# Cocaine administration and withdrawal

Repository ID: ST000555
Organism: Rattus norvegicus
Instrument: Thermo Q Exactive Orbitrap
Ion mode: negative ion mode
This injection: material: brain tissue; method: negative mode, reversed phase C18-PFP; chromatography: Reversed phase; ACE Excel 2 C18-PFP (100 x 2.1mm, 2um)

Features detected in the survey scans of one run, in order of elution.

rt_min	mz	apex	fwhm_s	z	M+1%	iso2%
0.54	291.1	8.3e3	2	1	20	-
0.54	356.0	8.0e3	2	-	-	-
0.55	340.0	2.4e4	2	-	-	-
0.56	298.1	2.8e4	2	-	-	-
0.56	205.0	2.3e4	2	-	-	-
0.56	304.1	2.1e4	2	1	19	-
0.56	418.9	1.6e4	2	-	-	-
0.56	167.0	1.4e4	2	-	-	-
0.56	127.1	9.6e3	2	-	-	-
0.56	430.1	9.0e3	2	-	-	-
0.56	191.1	8.2e3	2	-	-	-
0.56	185.0	2.8e4	3	-	-	-
0.56	275.1	1.3e4	3	-	-	-
0.56	383.0	7.3e3	2	1	28	-
0.56	402.0	6.8e3	2	-	-	-
0.56	322.0	6.4e3	3	-	-	-
0.56	445.0	5.9e3	2	-	-	-
0.56	107.1	5.5e3	3	-	-	-
0.57	579.0	1.7e4	3	1	21	-
0.57	283.1	1.6e4	3	-	-	-
0.57	313.0	1.6e4	2	-	-	-
0.57	331.0	1.0e4	2	-	-	-
0.58	153.0	1.5e4	2	-	-	-
0.58	139.0	1.1e4	2	-	-	-
0.59	343.1	3.6e4	2	-	-	-
0.59	282.1	3.5e4	3	-	-	-
0.59	115.0	3.2e4	3	-	-	-
0.59	99.0	3.1e4	3	-	-	-
0.59	89.0	1.7e4	3	-	-	-
0.59	326.9	1.4e4	2	-	-	-
0.59	103.0	1.1e4	3	-	-	-
0.59	417.0	7.8e3	2	-	-	-
0.59	257.1	7.5e3	2	-	-	-
0.59	209.1	5.4e3	5	-	-	-
0.60	177.0	3.7e4	2	-	-	-
0.60	161.0	3.4e4	2	-	-	-
0.60	629.7	3.1e4	2	-	-	-
0.60	372.1	3.0e4	2	-	-	-
0.60	454.1	2.6e4	2	-	-	-
0.60	386.9	2.3e4	3	1	39	-
0.60	569.8	2.0e4	3	1	41	28
0.60	295.0	1.8e4	2	-	-	-
0.60	703.4	1.7e4	2	-	-	-
0.60	601.1	1.7e4	2	-	-	-
0.60	130.2	1.1e4	2	-	-	-
0.60	169.0	9.1e3	3	-	-	-
0.60	424.8	8.7e3	2	-	-	-
0.60	699.9	8.5e3	2	-	-	-
0.60	631.8	7.5e3	3	-	-	-
0.60	341.0	5.9e3	2	-	-	-
0.60	574.8	4.0e4	2	-	-	-
0.60	188.1	3.6e4	2	-	-	-
0.60	734.7	3.5e4	2	-	-	-
0.60	87.0	3.4e4	3	-	-	-
0.60	812.8	3.1e4	2	1	66	-
0.60	430.2	3.0e4	2	-	-	-
0.60	504.8	2.9e4	2	-	-	-
0.60	289.1	2.8e4	5	-	-	-
0.60	528.7	2.6e4	2	-	-	-
0.60	636.4	2.2e4	5	-	-	-
0.60	255.1	2.1e4	2	-	-	-
0.60	290.1	2.0e4	2	-	-	-
0.60	312.1	1.9e4	2	-	-	-
0.60	593.0	1.6e4	2	-	-	-
0.60	952.8	1.6e4	2	-	-	-
0.60	746.7	1.3e4	2	-	-	-
0.60	809.1	1.2e4	3	-	-	-
0.60	155.1	1.0e4	2	-	-	-
0.60	736.6	1.0e4	2	-	-	-
0.60	173.0	9.6e3	3	-	-	-
0.60	567.9	9.3e3	3	-	-	-
0.60	424.2	8.0e3	4	-	-	-
0.60	204.1	6.8e3	2	-	-	-
0.60	518.0	6.0e3	3	-	-	-
0.61	800.8	4.0e4	2	-	-	-
0.61	378.9	3.9e4	1	-	-	-
0.61	241.1	3.7e4	2	-	-	-
0.61	898.8	3.5e4	2	-	-	-
0.61	745.1	3.1e4	2	-	-	-
0.61	113.0	3.0e4	2	-	-	-
0.61	616.7	3.0e4	1	-	-	-
0.61	617.7	3.0e4	2	-	-	-
0.61	476.9	3.0e4	1	-	-	-
0.61	634.0	2.3e4	2	-	-	-
0.61	721.9	2.1e4	2	-	-	-
0.61	777.8	2.1e4	2	-	-	-
0.61	940.9	1.8e4	2	1	70	-
0.61	856.9	1.8e4	2	1	41	-
0.61	111.2	1.8e4	1	-	-	-
0.61	819.7	1.6e4	1	-	-	-
0.61	954.5	1.3e4	2	-	-	-
0.61	917.8	1.2e4	3	-	-	-
0.61	776.9	1.1e4	3	-	-	-
0.61	876.7	8.8e3	2	-	-	-
0.61	559.0	6.5e3	2	-	-	-
0.61	669.8	5.8e3	2	-	-	-
0.62	787.9	3.6e4	2	-	-	-
0.62	128.1	3.4e4	2	-	-	-
0.62	582.0	3.2e4	2	-	-	-
0.62	463.2	2.8e4	3	-	-	-
0.62	610.0	2.3e4	2	-	-	-
0.62	591.9	2.2e4	3	-	-	-
0.62	679.8	2.1e4	2	-	-	-
0.62	862.9	2.0e4	2	-	-	-
0.62	928.0	1.9e4	2	-	-	-
0.62	477.9	1.8e4	3	-	-	-
0.62	176.1	1.8e4	2	-	-	-
0.62	961.9	1.8e4	4	-	-	-
0.62	172.0	1.7e4	5	-	-	-
0.62	148.2	1.6e4	5	-	-	-
0.62	951.8	1.3e4	3	-	-	-
0.62	189.2	1.3e4	3	-	-	-
0.62	426.2	1.2e4	2	-	-	-
0.62	906.5	1.0e4	2	1	87	-
0.62	993.8	1.0e4	2	-	-	-
0.62	929.9	8.3e3	3	-	-	-
0.62	765.9	8.2e3	2	-	-	-
0.62	822.9	7.6e3	2	-	-	-
0.62	909.4	6.8e3	3	-	-	-
0.62	302.2	3.9e4	2	-	-	-
0.62	842.7	3.6e4	4	1	60	-
0.62	505.9	3.5e4	2	-	-	-
0.62	835.9	3.0e4	2	-	-	-
0.62	647.0	2.8e4	2	1	24	-
0.62	228.1	2.6e4	6	-	-	-
0.62	850.1	2.6e4	1	-	-	-
0.62	830.0	2.5e4	2	-	-	-
0.62	542.1	2.4e4	2	-	-	-
0.62	659.0	2.3e4	4	-	-	-
0.62	970.9	2.1e4	4	-	-	-
0.62	730.8	2.1e4	2	-	-	-
0.62	543.9	1.9e4	2	-	-	-
0.62	725.0	1.9e4	2	-	-	-
0.62	160.1	1.8e4	3	-	-	-
0.62	759.8	1.7e4	2	-	-	-
0.62	895.9	1.7e4	2	-	-	-
0.62	484.0	1.7e4	3	-	-	-
0.62	127.0	1.2e4	2	-	-	-
0.62	403.1	1.2e4	2	-	-	-
0.62	888.3	1.1e4	2	-	-	-
0.62	575.9	1.0e4	1	-	-	-
0.62	997.9	9.5e3	3	-	-	-
0.62	107.1	5.8e3	2	-	-	-
0.63	547.9	4.0e4	4	-	-	-
0.63	702.0	2.8e4	5	-	-	-
0.63	253.8	1.9e4	2	-	-	-
0.63	275.2	1.1e4	3	-	-	-
0.63	964.8	1.0e4	1	-	-	-
0.64	448.0	1.7e4	2	-	-	-
0.64	524.8	7.8e3	2	-	-	-
0.64	413.1	3.7e4	2	-	-	-
0.64	307.1	3.1e4	5	-	-	-
0.64	327.9	2.7e4	5	-	-	-
0.64	249.1	2.1e4	2	-	-	-
0.64	315.1	1.2e4	2	-	-	-
0.65	644.1	4.0e4	3	-	-	-
0.65	200.9	3.5e4	4	-	-	-
0.65	741.9	3.0e4	3	-	-	-
0.65	613.9	3.0e4	2	-	-	-
0.65	492.8	2.6e4	3	-	-	-
0.65	799.9	2.4e4	1	-	-	-
0.65	567.1	2.4e4	3	-	-	-
0.65	615.0	2.4e4	3	-	-	-
0.65	681.2	2.4e4	5	-	-	-
0.65	560.0	2.2e4	2	-	-	-
0.65	798.0	2.2e4	2	-	-	-
0.65	752.8	2.1e4	3	-	-	-
0.65	309.1	2.0e4	5	-	-	-
0.65	730.0	1.9e4	2	-	-	-
0.65	576.0	1.9e4	4	-	-	-
0.65	583.0	1.9e4	4	-	-	-
0.65	773.9	1.9e4	3	-	-	-
0.65	182.2	1.9e4	4	-	-	-
0.65	450.0	1.8e4	3	-	-	-
0.65	552.1	1.8e4	3	-	-	-
0.65	448.9	1.7e4	4	-	-	-
0.65	537.1	1.6e4	3	-	-	-
0.65	428.0	1.5e4	5	-	-	-
0.65	510.0	1.5e4	2	-	-	-
0.65	316.1	1.5e4	5	-	-	-
0.65	477.0	1.4e4	4	-	-	-
0.65	198.1	1.1e4	2	-	-	-
0.66	472.6	3.8e4	2	-	-	-
0.66	251.0	3.8e4	3	-	-	-
0.66	866.4	3.7e4	3	-	-	-
0.66	765.1	3.5e4	3	-	-	-
0.66	377.1	3.5e4	2	-	-	-
0.66	457.8	3.5e4	3	-	-	-
0.66	451.8	3.5e4	3	-	-	-
0.66	922.0	3.4e4	2	-	-	-
0.66	473.9	3.3e4	3	-	-	-
0.66	882.7	3.3e4	3	1	62	-
0.66	747.8	3.2e4	2	1	63	-
0.66	901.8	3.1e4	2	-	-	-
0.66	324.0	3.1e4	3	-	-	-
0.66	806.8	3.1e4	2	1	81	-
0.66	666.1	3.0e4	3	-	-	-
0.66	504.8	2.9e4	3	-	-	-
0.66	802.9	2.9e4	3	-	-	-
0.66	588.3	2.8e4	3	-	-	-
0.66	854.1	2.8e4	3	-	-	-
0.66	526.9	2.8e4	2	-	-	-
0.66	516.9	2.7e4	3	-	-	-
0.66	501.4	2.6e4	6	-	-	-
0.66	904.9	2.6e4	4	-	-	-
0.66	789.7	2.6e4	2	-	-	-
0.66	428.8	2.6e4	3	-	-	-
0.66	357.1	2.5e4	3	-	-	-
0.66	979.6	2.5e4	3	-	-	-
0.66	496.9	2.5e4	3	-	-	-
0.66	295.9	2.4e4	3	-	-	-
0.66	930.7	2.4e4	3	-	-	-
0.66	830.8	2.4e4	3	-	-	-
0.66	566.1	2.4e4	4	-	-	-
0.66	390.1	2.4e4	5	-	-	-
0.66	339.1	2.3e4	3	-	-	-
0.66	837.9	2.3e4	4	-	-	-
0.66	563.9	2.3e4	2	-	-	-
0.66	813.8	2.2e4	3	-	-	-
0.66	534.9	2.2e4	3	-	-	-
0.66	808.6	2.2e4	2	-	-	-
0.66	485.0	2.2e4	3	-	-	-
0.66	723.9	2.2e4	2	-	-	-
0.66	820.8	2.2e4	2	-	-	-
0.66	651.1	2.2e4	3	-	-	-
0.66	769.0	2.1e4	3	1	79	-
0.66	775.0	2.1e4	5	-	-	-
0.66	707.6	2.1e4	3	-	-	-
0.66	831.8	2.1e4	3	-	-	-
0.66	675.1	2.1e4	4	-	-	-
0.66	570.8	2.1e4	3	-	-	-
0.66	809.7	2.1e4	5	-	-	-
0.66	969.0	2.0e4	3	-	-	-
0.66	508.1	2.0e4	4	-	-	-
0.66	663.0	2.0e4	3	-	-	-
0.66	551.1	2.0e4	3	-	-	-
0.66	641.9	2.0e4	4	-	-	-
0.66	384.2	2.0e4	5	-	-	-
0.66	740.9	1.9e4	3	-	-	-
0.66	590.8	1.9e4	4	-	-	-
0.66	984.9	1.9e4	2	-	-	-
0.66	272.0	1.9e4	2	-	-	-
0.66	764.0	1.9e4	3	-	-	-
0.66	944.5	1.8e4	3	-	-	-
0.66	715.1	1.8e4	4	-	-	-
0.66	863.8	1.8e4	2	-	-	-
0.66	841.9	1.8e4	3	-	-	-
0.66	870.1	1.7e4	3	-	-	-
0.66	498.9	1.7e4	3	-	-	-
0.66	523.9	1.7e4	5	-	-	-
0.66	579.9	1.7e4	2	-	-	-
0.66	202.0	1.7e4	4	-	-	-
0.66	531.9	1.7e4	2	-	-	-
0.66	751.8	1.6e4	3	-	-	-
0.66	520.8	1.6e4	4	-	-	-
0.66	703.6	1.5e4	4	-	-	-
0.66	896.8	1.4e4	4	-	-	-
0.66	485.9	1.3e4	4	-	-	-
0.66	872.6	3.9e4	4	-	-	-
0.66	466.9	3.9e4	3	1	35	-
0.66	803.9	3.5e4	2	-	-	-
0.66	567.8	3.4e4	5	-	-	-
0.66	451.0	3.4e4	3	-	-	-
0.66	291.1	3.1e4	3	-	-	-
0.66	868.7	2.9e4	3	-	-	-
0.66	770.7	2.9e4	3	-	-	-
0.66	548.9	2.9e4	3	-	-	-
0.66	525.9	2.8e4	4	-	-	-
0.66	743.9	2.8e4	3	-	-	-
0.66	781.8	2.7e4	3	-	-	-
0.66	858.4	2.7e4	3	-	-	-
0.66	648.7	2.7e4	2	-	-	-
0.66	899.8	2.7e4	2	1	70	-
0.66	715.8	2.6e4	4	1	47	-
0.66	801.8	2.6e4	4	-	-	-
0.66	916.7	2.6e4	2	-	-	-
0.66	792.4	2.6e4	4	-	-	-
0.66	681.9	2.5e4	4	-	-	-
0.66	788.9	2.5e4	3	-	-	-
0.66	511.0	2.5e4	3	-	-	-
0.66	618.8	2.4e4	5	-	-	-
0.66	989.0	2.4e4	3	-	-	-
0.66	732.9	2.4e4	4	-	-	-
0.66	743.0	2.4e4	3	-	-	-
0.66	407.8	2.3e4	3	-	-	-
0.66	976.0	2.3e4	3	-	-	-
0.66	694.0	2.3e4	2	-	-	-
0.66	709.6	2.3e4	4	-	-	-
0.66	876.0	2.2e4	2	-	-	-
0.66	456.8	2.2e4	4	-	-	-
0.66	495.0	2.2e4	5	-	-	-
0.66	903.9	2.1e4	3	-	-	-
0.66	775.7	2.1e4	3	-	-	-
0.66	678.8	2.1e4	3	-	-	-
0.66	815.9	2.1e4	3	-	-	-
0.66	595.9	2.1e4	4	-	-	-
0.66	460.9	2.0e4	3	-	-	-
0.66	657.8	2.0e4	5	-	-	-
0.66	779.9	2.0e4	4	-	-	-
0.66	274.1	2.0e4	5	-	-	-
0.66	915.8	2.0e4	4	-	-	-
0.66	594.8	2.0e4	3	-	-	-
0.66	592.9	2.0e4	3	-	-	-
0.66	626.8	2.0e4	3	-	-	-
0.66	877.9	2.0e4	3	-	-	-
0.66	637.9	1.9e4	4	-	-	-
0.66	814.8	1.9e4	3	-	-	-
0.66	483.0	1.9e4	4	-	-	-
0.66	465.9	1.9e4	3	-	-	-
0.66	971.9	1.9e4	4	-	-	-
0.66	550.0	1.9e4	5	-	-	-
0.66	545.1	1.9e4	3	-	-	-
0.66	995.3	1.9e4	3	-	-	-
0.66	745.8	1.9e4	3	-	-	-
0.66	734.0	1.8e4	3	-	-	-
0.66	635.9	1.8e4	5	-	-	-
0.66	675.8	1.8e4	3	-	-	-
0.66	619.9	1.8e4	5	-	-	-
0.66	784.9	1.7e4	5	-	-	-
0.66	419.0	1.7e4	3	-	-	-
0.66	512.0	1.7e4	4	-	-	-
0.66	623.0	1.7e4	3	-	-	-
0.66	574.9	1.7e4	4	-	-	-
0.66	593.9	1.7e4	4	-	-	-
0.66	541.0	1.6e4	3	-	-	-
0.66	787.0	1.6e4	5	-	-	-
0.66	578.9	1.6e4	5	-	-	-
0.66	393.0	1.6e4	6	-	-	-
0.66	454.8	1.6e4	3	-	-	-
0.66	919.7	1.6e4	3	1	92	-
0.66	586.9	1.6e4	4	-	-	-
0.66	685.1	1.5e4	4	-	-	-
0.66	690.8	1.5e4	4	-	-	-
0.66	577.8	1.5e4	5	-	-	-
0.66	290.0	1.5e4	4	-	-	-
0.66	418.0	1.4e4	4	-	-	-
0.66	826.7	1.4e4	4	-	-	-
0.66	616.9	1.4e4	4	-	-	-
0.66	630.8	1.4e4	3	-	-	-
0.66	938.3	1.4e4	4	-	-	-
0.66	927.2	1.4e4	3	-	-	-
0.66	586.1	1.3e4	4	-	-	-
0.66	691.3	1.2e4	7	-	-	-
0.66	256.1	1.1e4	5	-	-	-
0.67	557.9	3.0e4	2	-	-	-
0.67	314.2	2.9e4	5	-	-	-
0.67	718.9	2.8e4	4	1	66	-
0.67	757.6	2.7e4	2	-	-	-
0.67	833.7	2.7e4	3	-	-	-
0.67	423.0	2.7e4	3	-	-	-
0.67	698.8	2.5e4	5	-	-	-
0.67	983.0	2.5e4	2	-	-	-
0.67	303.1	2.5e4	6	-	-	-
0.67	473.1	2.4e4	5	-	-	-
0.67	948.0	2.4e4	5	-	-	-
0.67	434.9	2.4e4	4	-	-	-
0.67	744.6	2.3e4	2	-	-	-
0.67	973.6	2.2e4	3	1	88	-
0.67	430.0	1.9e4	4	-	-	-
0.67	474.9	1.9e4	3	-	-	-
0.67	822.0	1.9e4	5	-	-	-
0.67	871.8	1.9e4	4	-	-	-
0.67	914.2	1.8e4	3	-	-	-
0.67	599.0	1.8e4	4	-	-	-
0.67	440.0	1.8e4	4	-	-	-
0.67	637.0	1.7e4	5	-	-	-
0.67	438.9	1.7e4	4	-	-	-
0.67	562.9	1.7e4	5	-	-	-
0.67	640.2	1.5e4	3	-	-	-
0.67	533.1	1.5e4	5	-	-	-
0.67	581.0	1.4e4	5	-	-	-
0.67	692.0	1.3e4	3	-	-	-
0.67	459.9	1.3e4	4	-	-	-
0.67	963.9	1.3e4	4	-	-	-
0.67	487.8	1.2e4	3	-	-	-
0.67	588.9	1.1e4	5	-	-	-
0.68	410.0	4.0e4	3	-	-	-
0.68	123.0	3.6e4	3	-	-	-
0.68	411.0	3.5e4	3	1	31	-
0.68	431.9	3.0e4	3	-	-	-
0.68	285.0	3.0e4	3	-	-	-
0.68	424.0	2.9e4	2	-	-	-
0.68	416.0	2.8e4	3	-	-	-
0.68	269.0	2.8e4	3	-	-	-
0.68	754.9	2.7e4	4	1	77	-
0.68	889.8	2.7e4	4	-	-	-
0.68	749.7	2.5e4	3	-	-	-
0.68	545.9	2.5e4	4	-	-	-
0.68	654.0	2.4e4	3	-	-	-
0.68	144.1	2.4e4	5	-	-	-
0.68	612.0	2.2e4	3	-	-	-
0.68	479.3	2.2e4	3	-	-	-
0.68	408.9	2.1e4	4	-	-	-
0.68	355.0	2.0e4	5	-	-	-
0.68	177.1	2.0e4	2	-	-	-
0.68	759.0	1.9e4	5	-	-	-
0.68	837.1	1.9e4	3	-	-	-
0.68	453.8	1.7e4	5	-	-	-
0.68	147.1	1.5e4	2	-	-	-
0.68	616.0	1.3e4	2	-	-	-
